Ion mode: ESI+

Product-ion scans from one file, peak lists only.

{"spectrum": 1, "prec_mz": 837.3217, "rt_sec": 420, "moz": [837.3306], "int": [100]}

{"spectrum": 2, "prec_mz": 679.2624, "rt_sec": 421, "moz": [679.2629], "int": [100]}

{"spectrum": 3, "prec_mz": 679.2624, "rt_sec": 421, "moz": [679.2648,336.1328,335.1242,318.1217,305.1141,300.1108,287.1028,283.1450,272.1155,271.1086,258.1001,245.0929,230.1052,229.0974,190.0503,150.0910,146.0595], "int": [34,58,16,100,11,43,24,49,20,19,17,12,14,10,31,32,23]}

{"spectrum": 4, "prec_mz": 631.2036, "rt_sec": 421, "moz": [631.2043], "int": [100]}

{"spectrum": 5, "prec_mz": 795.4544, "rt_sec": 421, "moz": [795.4544], "int": [100]}

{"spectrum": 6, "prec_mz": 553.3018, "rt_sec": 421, "moz": [553.3014,551.2965], "int": [100,17]}

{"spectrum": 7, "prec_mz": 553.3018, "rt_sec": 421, "moz": [287.2425], "int": [100]}

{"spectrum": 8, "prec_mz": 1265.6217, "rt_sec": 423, "moz": [1265.6216], "int": [100]}

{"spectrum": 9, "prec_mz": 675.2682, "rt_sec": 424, "moz": [675.2701], "int": [100]}

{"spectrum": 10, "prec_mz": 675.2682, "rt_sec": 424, "moz": [675.2732,657.2619,643.2460,639.2505,629.2659,625.2344,611.2573,607.2238,522.1932,504.1816,492.1808,486.1698,474.1706,472.1547,460.1890,454.1436,444.1597,442.1774,428.1636,426.1477,416.1631,412.1334,400.1686,399.1616,398.1531,384.1378,356.1411,309.1257,277.0992,249.1040,166.0875,138.0921], "int": [76,100,5,20,2,23,4,9,3,21,23,4,7,62,12,21,5,8,7,6,2,2,6,3,5,4,3,3,3,3,5,3]}

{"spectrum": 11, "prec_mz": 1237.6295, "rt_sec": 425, "moz": [1237.6378,1219.6510,1105.5742,1075.5724,1057.5902,911.5391,895.5371,767.4606,749.4835,731.4725,635.4225,617.2305,603.4280,585.4141,471.3477,471.1732,455.1803,453.3383,441.3733,423.3641,405.3501,309.1179,293.1248,273.0985,147.0638,129.0536], "int": [100,36,9,13,40,25,20,14,22,14,16,14,13,21,26,12,16,12,30,71,51,33,22,14,13,11]}

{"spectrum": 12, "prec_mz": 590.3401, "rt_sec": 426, "moz": [590.3409], "int": [100]}
